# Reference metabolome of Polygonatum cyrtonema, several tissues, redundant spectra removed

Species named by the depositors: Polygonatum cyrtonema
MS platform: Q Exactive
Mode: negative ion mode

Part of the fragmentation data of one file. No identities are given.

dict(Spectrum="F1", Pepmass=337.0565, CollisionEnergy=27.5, m_z=[67.0176,72.9918,73.0283,83.0126,85.0283,99.0075,101.0234,111.0077,112.0111,117.0182,119.0493,129.0184,154.9977,173.0084,191.0190], intensity=[49,56,13,41,174,13,17,999,25,15,11,33,104,139,39])

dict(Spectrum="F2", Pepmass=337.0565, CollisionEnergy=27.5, m_z=[57.0329,67.0177,70.9978,72.9917,83.0126,85.0282,101.0231,111.0077,112.0110,119.0491,129.0183,154.9976,173.0085,214.0354,271.1234], intensity=[11,71,19,35,63,169,18,999,26,16,32,61,138,10,10])

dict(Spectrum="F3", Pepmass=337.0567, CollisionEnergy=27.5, m_z=[67.0176,72.9919,83.0126,85.0282,101.0232,111.0077,112.0110,117.0185,129.0184,154.9978,173.0084,191.0189], intensity=[17,34,14,167,20,999,18,11,56,169,329,95])

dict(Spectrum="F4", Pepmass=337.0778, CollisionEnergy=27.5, m_z=[59.0125,68.9968,71.0125,72.9919,73.0281,75.0075,83.0126,85.0281,87.0076,89.0232,99.0078,101.0233,111.0077,113.0234,115.0025,127.0027,129.0183,139.0031,157.0134,174.0160,175.0241,337.0779], intensity=[708,166,898,339,147,175,140,385,785,477,334,196,370,404,362,619,162,198,999,147,150,706])

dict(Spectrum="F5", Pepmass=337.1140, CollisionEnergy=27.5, m_z=[55.0175,57.0333,58.0366,59.0125,71.0125,73.0282,83.0128,85.0283,99.0440,101.0232,111.0076,113.0231,125.0235,129.0179,143.0337,154.9979,161.0443,173.0083,193.0712,235.0816,275.1143,337.1136], intensity=[14,999,21,839,51,38,30,77,899,313,183,33,233,15,19,23,26,88,490,59,41,64])

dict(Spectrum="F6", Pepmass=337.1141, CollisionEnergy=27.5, m_z=[57.0332,59.0125,71.0125,73.0282,83.0127,85.0282,87.0074,99.0076,99.0439,100.0474,101.0232,113.0232,113.9947,115.0031,125.0233,127.0025,161.0450,174.0161,175.0240,193.0709,235.0818,277.0565], intensity=[999,790,82,63,29,111,37,40,736,22,300,85,50,47,208,25,39,54,64,469,27,56])

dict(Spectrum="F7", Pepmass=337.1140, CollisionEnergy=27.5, m_z=[57.0332,59.0125,71.0125,72.9919,73.0282,83.0128,85.0281,89.0235,99.0078,99.0440,101.0233,111.0076,113.0233,125.0235,131.8264,154.9978,161.0445,173.0084,193.0712,235.0809,254.8059,337.1123], intensity=[999,856,90,27,56,34,99,24,23,725,353,328,36,158,20,65,25,114,459,41,24,53])

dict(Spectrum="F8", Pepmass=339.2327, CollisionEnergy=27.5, m_z=[163.1120,164.1152,339.2328], intensity=[999,61,643])

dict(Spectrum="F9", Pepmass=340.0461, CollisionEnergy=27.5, m_z=[59.0125,71.0125,71.0738,89.0233,101.0231,107.0128,111.0075,119.0342,139.0031,151.0026,161.0446,165.9900,179.0550,193.9848,243.0302,255.0294,271.0245,285.0402,300.0274,312.0507,322.0367,340.0461], intensity=[698,403,102,444,154,110,139,164,97,251,101,156,173,106,98,155,259,325,644,102,128,999])

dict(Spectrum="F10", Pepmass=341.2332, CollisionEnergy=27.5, m_z=[59.0125,69.0330,69.9248,71.0125,83.0490,84.0204,89.0231,97.0281,97.0646,99.0438,101.0232,113.0230,119.0340,161.0450,171.1017,179.0549,193.1227,211.1334,225.1492,243.1598,291.1972,341.2330], intensity=[125,17,28,98,15,68,112,16,100,19,38,27,39,16,164,30,159,31,206,96,20,999])

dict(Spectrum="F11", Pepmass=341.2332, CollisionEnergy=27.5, m_z=[59.0125,69.0330,69.9248,71.0125,83.0490,84.0204,89.0231,97.0281,97.0646,99.0438,101.0232,113.0230,119.0340,161.0450,171.1017,179.0549,193.1227,211.1334,225.1492,243.1598,291.1972,341.2330], intensity=[125,17,28,98,15,68,112,16,100,19,38,27,39,16,164,30,159,31,206,96,20,999])

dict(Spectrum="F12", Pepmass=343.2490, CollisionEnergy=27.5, m_z=[59.0125,69.0333,83.0488,97.0647,99.0804,119.0852,121.1012,125.0961,127.1119,137.0959,165.1278,171.1018,175.1122,193.1227,194.1259,211.1335,225.1492,226.1529,243.1599,293.2115,325.2394,343.2488], intensity=[20,12,22,8,102,7,9,16,8,11,8,119,10,180,10,34,256,22,93,23,8,999])

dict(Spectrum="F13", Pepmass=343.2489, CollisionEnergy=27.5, m_z=[59.0125,70.0933,70.0971,99.0804,113.0962,121.1012,125.0962,127.1121,137.0963,139.1122,165.0914,171.1018,172.1050,193.1227,211.1337,225.1492,243.1610,285.0409,293.2128,313.0355,328.0591,343.2488], intensity=[16,15,7,14,7,83,13,20,16,18,8,554,23,38,11,46,22,17,29,55,31,999])

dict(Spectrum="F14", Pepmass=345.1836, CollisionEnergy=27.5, m_z=[59.0124,61.9868,105.0003,115.0136,276.9238,309.2066,317.1010], intensity=[999,323,212,278,289,646,384])

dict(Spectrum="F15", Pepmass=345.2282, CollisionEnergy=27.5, m_z=[59.0125,71.0125,73.0281,99.0804,113.0959,125.0965,127.1117,129.0910,137.0965,141.0909,155.1074,165.0182,171.1019,172.1054,185.1180,197.1177,201.1129,209.1178,213.1128,215.1282,327.2175,345.2281], intensity=[32,19,19,19,23,49,19,16,18,43,19,15,250,17,61,64,81,19,26,37,40,999])

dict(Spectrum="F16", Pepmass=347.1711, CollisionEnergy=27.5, m_z=[57.0333,58.0046,59.0125,69.0332,71.0126,72.9918,83.0126,85.0283,87.0074,89.0232,95.0128,99.0805,101.0233,113.0234,119.0340,139.1118,143.0343,167.1070,168.1102,179.0549,185.1176,347.1713], intensity=[15,29,458,11,295,81,27,71,19,256,20,26,214,107,120,70,13,999,45,13,250,769])

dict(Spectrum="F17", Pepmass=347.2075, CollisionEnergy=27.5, m_z=[59.0125,60.0158,61.9872,70.0038,91.0390,137.0232,195.0664,213.1492], intensity=[999,16,10,32,13,36,12,28])

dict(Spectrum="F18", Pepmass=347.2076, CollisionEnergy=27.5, m_z=[59.0125,87.0306,91.0390,159.8098,209.8119,213.1489], intensity=[999,11,12,11,12,40])

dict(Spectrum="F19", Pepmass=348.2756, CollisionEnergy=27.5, m_z=[59.0125,61.9871,71.0128,72.9917,100.0392,112.0390,135.0291,234.8355,269.0458,293.9479], intensity=[999,28,36,29,53,27,47,24,91,25])

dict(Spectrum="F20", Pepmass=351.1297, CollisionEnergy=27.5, m_z=[57.0333,59.0125,59.0335,71.0126,73.0281,83.0124,85.0281,99.0078,99.0440,101.0232,111.0072,113.0232,125.0234,161.0442,207.0868,225.2135,234.8887,289.1315,351.1303], intensity=[999,757,20,105,61,28,59,37,728,287,37,59,194,68,355,22,22,25,32])

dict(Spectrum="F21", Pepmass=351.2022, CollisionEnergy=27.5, m_z=[59.0125,73.0282,101.0232,111.0076,119.0490,163.0390,173.0073,191.0978,291.1813], intensity=[999,14,16,16,50,63,10,10,25])

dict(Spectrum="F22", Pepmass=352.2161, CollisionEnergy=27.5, m_z=[59.0125,61.9870,71.0122,79.9560,83.9301,85.0280,94.9099,95.9509,96.9589,111.0075,119.0493,152.0015,165.9337,173.0092,184.1620,238.0439,308.1906,352.2164], intensity=[72,25,11,95,14,12,11,70,984,48,13,30,12,16,11,12,37,999])

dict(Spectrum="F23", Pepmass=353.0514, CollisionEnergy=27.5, m_z=[59.0126,67.0175,72.9918,73.0282,83.0126,85.0283,97.8829,101.0234,111.0077,112.0106,117.0183,129.0180,135.0443,154.9976,173.0084,179.0341,191.0190], intensity=[22,22,60,40,24,236,13,16,999,28,52,106,34,135,446,17,574])

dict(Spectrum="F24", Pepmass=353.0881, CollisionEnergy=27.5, m_z=[59.0124,65.0019,67.0177,71.1054,73.0282,83.0126,93.0333,97.0286,99.0439,111.0077,112.0114,121.0649,143.0340,144.0380,154.9976,165.0550,166.0578,169.0135,187.0238,188.7707], intensity=[75,73,99,30,298,51,67,172,45,691,29,77,765,32,28,999,53,519,34,20])

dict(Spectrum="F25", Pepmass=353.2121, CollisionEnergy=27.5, m_z=[79.9561,96.9589,122.9746,163.1120,164.1153,177.0914,178.0946,353.2112], intensity=[23,183,10,999,53,736,48,997])

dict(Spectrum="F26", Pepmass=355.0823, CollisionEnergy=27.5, m_z=[57.0331,59.0125,59.9689,71.0125,77.8798,85.0284,89.0231,119.0492,121.0285,122.0317,128.0426,163.0391,169.0288,181.0658,182.9770,311.0926,312.0952,355.0833], intensity=[29,121,23,46,21,24,28,216,999,45,24,127,25,43,31,969,83,455])

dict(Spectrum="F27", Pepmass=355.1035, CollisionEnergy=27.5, m_z=[59.0125,101.0235,111.0077,121.0284,132.0206,133.0284,134.0363,135.0394,137.0234,139.0391,149.0242,149.0597,160.0160,175.0393,178.0263,179.0291,193.0499,194.0523], intensity=[27,13,33,25,20,31,778,33,101,28,10,214,103,132,386,11,999,52])

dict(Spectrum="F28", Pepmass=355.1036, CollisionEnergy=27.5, m_z=[59.0125,71.0126,85.0284,89.0231,101.0231,111.0077,113.0232,132.0207,133.0240,134.0363,149.0602,160.0157,161.0189,173.0087,175.0392,176.0427,191.0710,193.0500,217.0498,235.0616,295.0826,355.1022], intensity=[78,48,15,28,21,40,14,145,10,78,16,594,43,12,999,55,19,215,67,32,26,68])

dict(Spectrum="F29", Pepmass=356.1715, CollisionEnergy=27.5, m_z=[59.0126,61.9870,114.8719,116.9715,121.0281], intensity=[146,999,90,105,388])

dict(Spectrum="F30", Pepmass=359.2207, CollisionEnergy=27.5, m_z=[59.0125,71.0745,132.1483,191.7697,277.2173,278.2207,293.0162,351.3904,359.2211], intensity=[262,35,13,13,999,99,14,13,166])

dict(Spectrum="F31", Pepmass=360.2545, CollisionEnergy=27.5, m_z=[59.0124,71.0125,71.0757,72.0078,100.0392,101.0425,316.2647,360.2544], intensity=[15,379,17,104,999,13,28,351])

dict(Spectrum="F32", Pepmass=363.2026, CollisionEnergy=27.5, m_z=[58.0047,59.0125,61.9870,71.0126,72.9918,73.0281,83.0125,85.0283,87.0075,89.0232,95.0128,96.9589,101.0232,113.0235,119.0340,131.9113,161.0448,183.1382,184.1416,201.1495,235.1177,363.2028], intensity=[30,924,47,559,61,34,44,118,26,583,36,25,390,234,326,25,26,235,39,75,27,999])

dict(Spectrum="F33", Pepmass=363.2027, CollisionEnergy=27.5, m_z=[58.0047,59.0125,61.9867,71.0126,72.9918,73.0281,83.0125,85.0283,87.0077,89.0232,95.0126,99.0075,101.0232,113.0234,119.0339,131.0341,143.0339,161.0444,179.0554,183.1382,201.1488,363.2025], intensity=[51,999,18,598,53,21,47,119,30,603,33,22,433,233,327,24,38,30,33,263,71,929])

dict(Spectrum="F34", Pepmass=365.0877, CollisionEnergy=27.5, m_z=[55.0176,59.0125,67.0177,71.0125,72.9919,73.0282,83.0126,84.0160,99.0076,99.0440,111.0078,115.0389,117.0335,119.0492,125.0230,133.0286,143.0346,145.0286,146.0315,163.0395,187.0241,219.0504], intensity=[37,156,184,75,233,21,682,18,517,211,83,348,277,182,28,16,73,999,37,150,581,249])

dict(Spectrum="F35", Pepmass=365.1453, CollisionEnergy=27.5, m_z=[55.0174,57.0333,58.0365,59.0125,71.0126,73.0282,81.0336,83.0126,85.0281,89.0235,99.0440,100.0473,101.0232,113.0232,125.0234,143.0344,161.0446,221.1026,222.1049,263.1129,303.1442,365.1439], intensity=[15,999,20,755,121,37,15,37,58,16,780,29,295,32,190,21,36,397,20,30,23,45])

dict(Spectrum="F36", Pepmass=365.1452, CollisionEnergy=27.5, m_z=[55.0175,57.0332,58.0365,59.0125,71.0125,73.0282,83.0126,85.0283,89.0231,99.0440,100.0474,101.0232,113.0233,119.0340,125.0234,143.0341,159.0288,161.0449,221.1026,222.1056,263.1121,365.1448], intensity=[16,999,19,850,147,50,40,58,36,679,21,340,79,24,190,25,16,59,346,23,18,36])

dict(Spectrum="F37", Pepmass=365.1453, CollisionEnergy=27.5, m_z=[57.0332,58.0367,59.0125,70.8933,71.0126,73.0282,83.0127,85.0283,89.0235,99.0079,99.0440,100.0476,101.0232,113.0232,125.0234,143.0344,159.0295,161.0448,221.1026,222.1069,263.1144,365.1461], intensity=[999,22,724,14,101,50,23,51,21,23,807,26,361,59,202,24,17,64,416,24,30,40])

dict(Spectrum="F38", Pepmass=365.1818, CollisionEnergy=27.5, m_z=[55.0178,57.0331,59.0126,63.0460,71.0126,72.9917,73.0282,83.0127,85.0282,85.9995,87.0077,89.0230,94.8775,99.0076,101.0232,111.0079,113.0234,155.1070,157.1227,203.1284,347.1704,365.1815], intensity=[10,8,89,5,81,9,30,34,53,5,6,14,5,12,77,11,39,6,27,70,14,999])

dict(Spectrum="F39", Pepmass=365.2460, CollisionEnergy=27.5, m_z=[54.8113,58.6469,59.0124,59.2465,62.4472,69.8074,69.8115,72.7603,111.6891,114.3960,121.2060,126.6811,146.7618,333.1541], intensity=[293,308,994,292,273,858,999,338,295,315,346,310,408,337])

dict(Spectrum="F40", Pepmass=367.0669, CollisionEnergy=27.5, m_z=[59.0124,67.0175,71.0553,72.9918,83.0127,85.0283,111.0077,112.0109,129.0181,135.0444,154.9976,173.0083,174.0128,305.1550], intensity=[40,35,10,24,26,164,999,28,43,10,140,289,11,11])

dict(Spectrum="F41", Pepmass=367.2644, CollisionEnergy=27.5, m_z=[59.0125,133.0648,149.0963,150.0997,205.1593,206.1635,367.2643], intensity=[15,22,854,36,797,65,999])

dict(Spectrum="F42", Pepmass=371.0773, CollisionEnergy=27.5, m_z=[59.0125,121.0285,122.0316,179.0342,371.0775], intensity=[98,999,33,96,98])

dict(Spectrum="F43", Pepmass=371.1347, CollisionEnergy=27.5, m_z=[57.0331,59.0126,71.0126,73.0283,81.0333,83.0126,85.0280,122.0363,123.0805,125.0236,125.0597,149.0231,165.0913,166.0948,168.0296,191.0710,209.0814,210.0843,251.0920,255.1596], intensity=[10,42,28,16,44,16,13,18,19,72,36,11,266,15,17,10,999,59,10,10])

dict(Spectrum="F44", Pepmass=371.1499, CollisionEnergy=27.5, m_z=[55.0174,59.0125,83.0126,84.0159,97.0648,113.0239,121.0285,123.0077,136.0520,168.0416,235.0970,356.1264,365.9433,371.1503], intensity=[58,230,999,28,22,22,302,64,234,138,30,88,23,449])

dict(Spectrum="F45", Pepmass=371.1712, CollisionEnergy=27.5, m_z=[59.0125,67.0176,70.0048,71.0126,72.9919,73.0282,83.0126,85.0282,87.0076,112.9869,115.0026,129.0183,157.0134,175.0239,183.1383,184.1409,195.1385,196.1419,213.1491,214.1522,337.1762,371.1709], intensity=[186,30,25,116,23,15,33,299,375,23,341,52,314,179,175,14,134,16,999,70,23,422])

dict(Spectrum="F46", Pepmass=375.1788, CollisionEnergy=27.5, m_z=[59.0126,61.9871,71.0125,164.0821,177.0913,190.0989,192.1150,205.1228,207.1387,217.0028,218.0947,220.1465,221.1542,222.1576,235.1335,236.1051,237.1091,293.1762,294.1788,318.0958,321.1554,375.1779], intensity=[126,11,107,13,45,19,67,33,25,19,31,419,999,73,24,931,88,458,65,45,12,93])

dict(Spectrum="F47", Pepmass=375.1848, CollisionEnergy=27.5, m_z=[65.9789,159.0833,161.0630,199.1614,277.0739,291.0910,292.0931,309.0977,359.1531,360.1556,375.1834], intensity=[19,74,27,25,28,903,132,31,999,149,62])

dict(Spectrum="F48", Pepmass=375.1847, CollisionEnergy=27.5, m_z=[74.9894,93.0002,159.0840,161.0630,209.0119,217.0708,275.0584,277.0749,289.0761,291.0909,292.0924,309.1015,357.1393,359.1533,360.1547,375.1850], intensity=[24,20,100,27,21,12,14,24,16,916,149,20,20,999,172,66])

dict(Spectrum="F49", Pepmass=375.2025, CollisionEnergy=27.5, m_z=[55.0175,57.0331,58.0046,59.0125,71.0126,71.0754,71.0788,72.9918,73.0282,83.0124,85.0283,87.0076,89.0232,95.0128,99.0079,101.0233,113.0234,119.0342,155.0860,195.1383,213.1490,375.2024], intensity=[11,9,22,606,291,11,15,22,12,23,82,12,244,20,9,150,89,60,9,131,59,999])

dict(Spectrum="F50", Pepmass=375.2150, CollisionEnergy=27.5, m_z=[59.0125,61.9870,78.9577,95.0490,99.9246,150.0292,189.0518,195.1383,217.0014,223.1340,246.1232,247.1270,256.1316,275.2003,278.1135,279.1172,293.2122,294.2157,315.1937,316.1983,338.1230,375.2137], intensity=[212,13,19,318,16,16,18,116,16,96,136,15,18,60,823,73,999,94,182,21,60,43])

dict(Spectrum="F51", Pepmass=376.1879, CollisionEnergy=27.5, m_z=[58.0285,59.0125,74.0235,85.0396,112.0755,113.0344,116.0495,125.0345,129.1024,153.1024,160.0759,171.1131,172.1164,204.0655,221.0932,242.1184,243.1215,290.1875,301.1559,332.1978,341.1086,376.1876], intensity=[127,46,712,29,32,28,207,22,804,24,174,343,23,35,68,396,27,35,92,61,23,999])

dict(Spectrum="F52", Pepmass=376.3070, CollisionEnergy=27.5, m_z=[59.0126,61.9868,70.9008,71.0126,100.0391,200.1819,341.1066], intensity=[999,30,53,47,42,32,41])

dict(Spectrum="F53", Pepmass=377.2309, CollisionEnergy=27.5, m_z=[59.0126,76.8910,89.0231,101.0235,125.0959,171.1020,172.1049,215.0311,249.2231,277.2171,278.2199,295.2278,296.2313,303.2437,315.1955,317.2095,318.2134,341.1085,361.1986,377.2288], intensity=[218,11,13,19,14,329,17,13,22,376,41,999,104,13,16,256,31,43,57,238])

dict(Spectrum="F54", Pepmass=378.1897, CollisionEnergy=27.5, m_z=[59.0126,61.9870,341.0981,378.1891], intensity=[11,999,13,38])

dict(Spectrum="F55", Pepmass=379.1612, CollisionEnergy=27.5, m_z=[59.0125,70.0678,71.0126,73.0281,85.0286,89.0232,99.0077,101.0232,113.0234,119.0340,125.0235,131.0341,149.0447,155.1070,161.0442,171.1019,179.0553,191.0557,199.0969,217.1078,247.1180,379.1607], intensity=[818,79,669,191,114,999,234,407,201,187,44,129,344,135,104,95,79,96,48,489,61,419])

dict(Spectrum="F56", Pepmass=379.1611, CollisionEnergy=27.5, m_z=[55.0175,57.0333,58.0365,59.0125,71.0127,71.0699,71.0732,73.0281,83.0126,85.0284,99.0440,100.0476,101.0233,113.0233,125.0234,143.0340,161.0448,235.1185,236.1210,277.1293,317.1606,379.1611], intensity=[16,999,30,668,106,17,17,62,31,61,695,19,302,56,189,15,51,308,20,19,19,34])

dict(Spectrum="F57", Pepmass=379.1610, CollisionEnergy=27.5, m_z=[57.0332,58.0366,59.0125,60.0159,71.0125,73.0284,81.0334,83.0129,85.0284,99.0075,99.0440,100.0474,101.0232,113.0233,121.0524,125.0234,143.0334,161.0442,235.1182,277.1281,353.8296,379.1642], intensity=[999,21,767,23,115,68,24,32,50,19,710,24,327,45,17,203,18,69,350,18,18,26])

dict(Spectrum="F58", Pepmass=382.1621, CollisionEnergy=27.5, m_z=[59.0126,61.9871,70.9149,71.0125,101.0232,113.0233,129.1021,147.0441,164.0708,171.1131,233.1647,319.1662,320.1684], intensity=[41,999,18,19,11,15,36,16,28,23,12,129,14])

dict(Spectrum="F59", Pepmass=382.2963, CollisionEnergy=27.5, m_z=[59.0125,71.0124,89.0232,322.2763,341.1130], intensity=[999,16,12,13,10])

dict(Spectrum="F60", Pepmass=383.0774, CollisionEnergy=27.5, m_z=[59.0125,71.0125,89.0231,101.0233,113.0232,121.0284,122.0321,147.0442,149.0232,161.0448,181.0659,191.0345,225.0551,251.0716,295.0613,311.0924,313.0717,314.0757,339.0872,340.0902,341.1069,383.0768], intensity=[108,47,39,32,32,999,40,26,22,21,37,102,87,34,129,165,196,25,170,22,20,282])

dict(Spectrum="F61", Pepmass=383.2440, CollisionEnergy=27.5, m_z=[59.0125,71.0125,73.0281,85.0284,87.0073,89.0232,101.0233,113.0232,161.0450,179.0567,323.0978,341.1086], intensity=[999,132,43,39,61,102,97,107,37,42,84,87])

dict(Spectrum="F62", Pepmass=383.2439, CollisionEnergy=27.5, m_z=[59.0125,71.0125,73.0281,79.0361,83.0122,85.0282,87.0073,89.0231,95.0543,101.0231,113.0232,119.0340,143.0341,145.0963,154.9820,161.0446,179.0552,200.1468,220.1879,323.0980,341.1077], intensity=[999,92,26,18,21,22,37,51,15,50,55,36,18,19,16,20,31,15,15,40,54])

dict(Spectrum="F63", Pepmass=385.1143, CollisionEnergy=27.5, m_z=[59.0125,85.0283,111.0077,121.0285,135.0444,137.0235,149.0235,152.0108,163.0390,164.0472,165.0188,169.0498,173.0083,175.0032,179.0706,190.0263,193.0136,205.0502,208.0372,209.0405,223.0608,224.0644], intensity=[43,27,151,65,27,24,455,82,58,332,25,38,47,84,104,198,195,266,405,30,999,67])
